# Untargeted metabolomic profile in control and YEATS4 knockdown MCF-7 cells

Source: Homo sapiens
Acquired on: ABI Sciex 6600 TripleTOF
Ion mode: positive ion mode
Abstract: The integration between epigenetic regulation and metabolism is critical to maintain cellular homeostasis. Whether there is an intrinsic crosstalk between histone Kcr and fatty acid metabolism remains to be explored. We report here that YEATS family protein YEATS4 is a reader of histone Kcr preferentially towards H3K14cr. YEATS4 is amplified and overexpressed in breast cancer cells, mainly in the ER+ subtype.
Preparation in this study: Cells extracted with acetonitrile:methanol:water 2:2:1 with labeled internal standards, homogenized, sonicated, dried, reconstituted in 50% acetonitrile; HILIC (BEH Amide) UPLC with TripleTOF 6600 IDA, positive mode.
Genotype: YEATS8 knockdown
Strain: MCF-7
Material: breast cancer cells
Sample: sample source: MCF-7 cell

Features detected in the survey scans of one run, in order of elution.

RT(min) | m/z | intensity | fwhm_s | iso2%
5.58 | 1031.034 | 4.1e4 | 4 | 18
5.58 | 1007.073 | 3.7e4 | 4 | 11
5.58 | 550.970 | 3.4e4 | 4 | -
5.58 | 591.976 | 3.4e4 | 5 | -
5.58 | 673.983 | 3.3e4 | 5 | -
5.58 | 662.000 | 3.3e4 | 4 | -
5.58 | 650.021 | 3.2e4 | 4 | -
5.58 | 509.968 | 2.9e4 | 5 | -
5.58 | 609.016 | 2.8e4 | 4 | -
5.58 | 632.978 | 2.7e4 | 4 | -
5.58 | 1054.994 | 2.7e4 | 4 | -
5.58 | 714.985 | 2.7e4 | 4 | -
5.58 | 755.989 | 2.6e4 | 4 | -
5.58 | 497.987 | 2.5e4 | 4 | -
5.58 | 744.008 | 2.5e4 | 4 | -
5.58 | 732.029 | 2.5e4 | 4 | -
5.58 | 832.936 | 2.3e4 | 6 | -
5.58 | 603.956 | 2.2e4 | 5 | -
5.58 | 685.965 | 2.1e4 | 4 | -
5.58 | 837.997 | 2.1e4 | 4 | -
5.58 | 691.023 | 2.0e4 | 4 | -
5.58 | 767.971 | 2.0e4 | 4 | -
5.58 | 796.991 | 2.0e4 | 4 | -
5.58 | 527.010 | 1.9e4 | 4 | -
5.58 | 1089.080 | 1.8e4 | 4 | -
5.58 | 1113.039 | 1.8e4 | 4 | -
5.58 | 1137.005 | 1.7e4 | 4 | -
5.58 | 826.013 | 1.7e4 | 4 | -
5.58 | 660.991 | 1.7e4 | 6 | -
5.58 | 473.016 | 1.6e4 | 6 | -
5.59 | 562.954 | 6.6e4 | 7 | -
5.59 | 496.978 | 3.9e4 | 7 | -
5.59 | 578.985 | 2.9e4 | 6 | -
5.59 | 750.928 | 2.2e4 | 6 | -
5.59 | 521.950 | 1.9e4 | 6 | -
5.59 | 622.977 | 1.6e4 | 6 | -
5.60 | 226.997 | 1.5e5 | 7 | -
5.60 | 480.946 | 5.4e4 | 7 | -
5.60 | 414.972 | 3.2e4 | 7 | -
5.60 | 335.108 | 2.1e4 | 4 | -
5.60 | 540.970 | 1.8e4 | 7 | -
5.60 | 668.922 | 1.8e4 | 7 | -
5.60 | 458.963 | 1.7e4 | 7 | -
5.60 | 586.915 | 1.6e4 | 6 | -
5.61 | 128.957 | 5.1e5 | 10 | 1
5.61 | 250.958 | 7.2e4 | 8 | -
5.61 | 316.933 | 5.2e4 | 4 | -
5.61 | 332.965 | 5.0e4 | 7 | -
5.61 | 398.939 | 4.8e4 | 7 | -
5.62 | 234.927 | 3.5e4 | 4 | -
5.64 | 284.021 | 2.0e4 | 2 | -
5.64 | 274.920 | 1.9e4 | 4 | -
5.65 | 120.006 | 3.6e4 | 3 | -
5.65 | 307.983 | 1.9e4 | 3 | -
5.65 | 265.970 | 1.7e4 | 4 | -
5.66 | 162.119 | 5.4e5 | 8 | -
5.66 | 639.770 | 2.9e4 | 4 | -
5.67 | 122.075 | 1.0e5 | 10 | -
5.67 | 634.358 | 7.1e4 | 5 | 7
5.67 | 144.052 | 5.0e4 | 10 | -
5.67 | 628.778 | 2.6e4 | 4 | -
5.70 | 265.122 | 2.6e5 | 10 | 4
5.71 | 156.081 | 2.1e4 | 8 | -
5.72 | 132.080 | 1.8e4 | 9 | -
5.76 | 120.069 | 2.9e4 | 8 | -
5.76 | 244.138 | 2.6e4 | 3 | -
5.76 | 129.069 | 2.6e4 | 8 | -
5.77 | 170.098 | 9.1e4 | 8 | -
5.77 | 124.091 | 5.7e4 | 10 | -
5.77 | 148.047 | 4.2e4 | 4 | -
5.77 | 949.387 | 3.3e4 | 3 | 14
5.77 | 74.062 | 1.9e4 | 8 | -
5.78 | 217.137 | 1.7e4 | 3 | -
5.80 | 229.162 | 5.0e4 | 4 | -
5.81 | 527.164 | 5.4e4 | 6 | 4
5.81 | 359.105 | 4.2e4 | 5 | 3
5.81 | 695.224 | 3.4e4 | 4 | 5
5.82 | 130.055 | 2.0e6 | 4 | 1
5.82 | 147.082 | 9.2e5 | 4 | -
5.82 | 84.047 | 4.6e5 | 4 | -
5.82 | 169.064 | 1.8e5 | 6 | -
5.82 | 151.052 | 8.6e4 | 6 | -
5.82 | 191.047 | 8.0e4 | 6 | -
5.82 | 152.037 | 6.0e4 | 6 | -
5.82 | 101.073 | 2.1e4 | 5 | -
5.82 | 863.280 | 2.1e4 | 4 | 10
5.82 | 331.105 | 2.1e4 | 4 | -
5.82 | 102.058 | 1.7e4 | 12 | -
5.86 | 110.111 | 3.7e4 | 3 | -
5.86 | 93.084 | 2.4e4 | 3 | -
5.88 | 106.052 | 2.6e4 | 4 | -
5.89 | 745.455 | 1.3e6 | 3 | 7
5.89 | 767.435 | 5.6e4 | 3 | 9
5.90 | 241.164 | 1.6e5 | 5 | -
5.92 | 146.123 | 1.7e6 | 3 | -
5.92 | 87.046 | 2.3e4 | 3 | -
6.00 | 156.083 | 3.8e5 | 5 | -
6.00 | 110.075 | 3.0e5 | 5 | -
6.00 | 178.065 | 2.9e4 | 5 | -
6.03 | 349.131 | 4.5e4 | 3 | -
6.03 | 448.160 | 4.0e4 | 2 | -
6.04 | 160.138 | 5.3e5 | 3 | -
6.04 | 705.277 | 3.2e4 | 2 | -
6.05 | 257.336 | 2.1e4 | 5 | -
6.06 | 515.235 | 8.3e5 | 3 | 3
6.06 | 794.332 | 5.8e5 | 3 | 6
6.06 | 1051.447 | 1.1e5 | 3 | -
6.06 | 772.350 | 8.3e4 | 3 | 9
6.06 | 810.305 | 4.5e4 | 4 | 22
6.06 | 665.772 | 2.8e4 | 3 | -
6.06 | 523.220 | 2.2e4 | 5 | -
6.06 | 534.210 | 1.6e4 | 3 | -
6.07 | 258.121 | 1.3e7 | 5 | 1
6.07 | 104.110 | 2.1e5 | 5 | -
6.07 | 277.093 | 1.9e4 | 4 | -
6.07 | 662.765 | 1.6e4 | 3 | -
6.08 | 537.217 | 7.6e5 | 5 | 4
6.08 | 553.190 | 9.7e4 | 5 | 12
6.08 | 284.117 | 4.2e4 | 6 | -
6.08 | 262.113 | 2.0e4 | 5 | -
6.09 | 280.103 | 5.6e5 | 8 | 2
6.09 | 221.026 | 1.7e4 | 7 | -
6.10 | 296.078 | 1.3e5 | 8 | 9
6.10 | 362.096 | 7.5e4 | 7 | 7
6.10 | 361.100 | 1.9e4 | 5 | -
6.10 | 734.302 | 1.8e4 | 3 | -
6.12 | 477.187 | 2.3e4 | 3 | -
6.12 | 226.092 | 1.7e4 | 6 | -
6.13 | 159.081 | 2.1e5 | 4 | -
6.13 | 176.109 | 1.0e5 | 4 | -
6.13 | 198.092 | 8.3e4 | 4 | -
6.13 | 113.074 | 3.1e4 | 4 | -
6.13 | 70.066 | 1.6e4 | 6 | -
6.18 | 216.072 | 4.9e5 | 3 | 1
6.18 | 238.054 | 1.5e5 | 3 | -
6.18 | 431.136 | 1.4e5 | 3 | -
6.18 | 134.049 | 3.2e4 | 3 | -
6.18 | 453.118 | 2.8e4 | 3 | -
6.18 | 195.009 | 2.6e4 | 3 | -
6.18 | 254.027 | 2.1e4 | 3 | -
6.18 | 158.049 | 1.7e4 | 3 | -
6.19 | 375.213 | 2.1e4 | 3 | -
6.21 | 156.082 | 2.8e5 | 12 | -
6.21 | 110.074 | 2.0e5 | 23 | -
6.22 | 148.066 | 1.1e6 | 3 | 1
6.22 | 130.055 | 9.1e5 | 5 | 1
6.22 | 84.047 | 5.4e5 | 3 | -
6.22 | 102.058 | 1.1e5 | 4 | -
6.22 | 333.074 | 1.9e4 | 4 | -
6.22 | 786.198 | 1.7e4 | 3 | 10
6.25 | 290.145 | 3.9e4 | 3 | -
6.25 | 198.092 | 3.7e4 | 4 | -
6.25 | 721.392 | 1.8e4 | 4 | 10
6.27 | 365.121 | 3.4e4 | 4 | -
6.27 | 170.098 | 2.9e4 | 37 | -
6.29 | 308.105 | 4.9e6 | 4 | 3
6.29 | 330.086 | 2.3e5 | 7 | -
6.29 | 615.200 | 2.8e4 | 3 | 16
6.29 | 306.087 | 1.9e4 | 6 | -
6.29 | 653.148 | 1.7e4 | 4 | 18
6.30 | 179.055 | 3.1e5 | 4 | 4
6.30 | 233.067 | 7.8e4 | 4 | 7
6.30 | 162.027 | 4.1e4 | 3 | -
6.30 | 666.157 | 3.6e4 | 4 | 7
6.30 | 291.077 | 1.7e4 | 4 | -
6.31 | 346.060 | 6.5e4 | 7 | 10
6.31 | 134.048 | 6.1e4 | 4 | -
6.31 | 745.439 | 2.4e4 | 3 | 12
6.31 | 116.038 | 2.0e4 | 4 | -
6.31 | 417.223 | 1.8e4 | 2 | -
6.32 | 405.225 | 2.6e4 | 3 | -
6.33 | 343.135 | 1.8e4 | 4 | -
6.34 | 365.119 | 5.2e4 | 4 | -
6.38 | 384.130 | 3.6e4 | 3 | -
6.39 | 242.087 | 3.2e4 | 3 | -
6.39 | 417.286 | 2.4e4 | 3 | -
6.39 | 474.192 | 2.4e4 | 3 | -
6.40 | 361.198 | 2.4e5 | 3 | 2
6.43 | 401.230 | 6.5e4 | 4 | -
6.51 | 377.229 | 2.8e4 | 4 | -
6.53 | 245.123 | 5.1e5 | 3 | 1
6.53 | 429.172 | 4.7e4 | 4 | -
6.53 | 389.192 | 1.6e4 | 3 | -
6.55 | 391.209 | 2.6e4 | 4 | -
6.58 | 306.087 | 2.2e4 | 16 | -
6.58 | 331.124 | 2.1e4 | 4 | -
6.58 | 351.110 | 1.9e4 | 4 | -
6.58 | 347.099 | 1.6e4 | 4 | -
6.58 | 246.165 | 1.6e4 | 5 | -
6.59 | 447.239 | 3.9e4 | 3 | 4
6.59 | 458.254 | 2.0e4 | 4 | 5
6.63 | 231.107 | 7.9e4 | 3 | -
6.63 | 227.122 | 3.6e4 | 5 | -
6.63 | 333.190 | 2.7e4 | 4 | -
6.64 | 213.132 | 2.4e4 | 6 | -
6.69 | 229.128 | 3.2e5 | 4 | -
6.72 | 473.139 | 7.5e4 | 3 | 3
6.72 | 231.106 | 4.4e4 | 4 | -
6.72 | 294.112 | 2.6e4 | 3 | -
6.73 | 426.064 | 7.0e4 | 4 | -
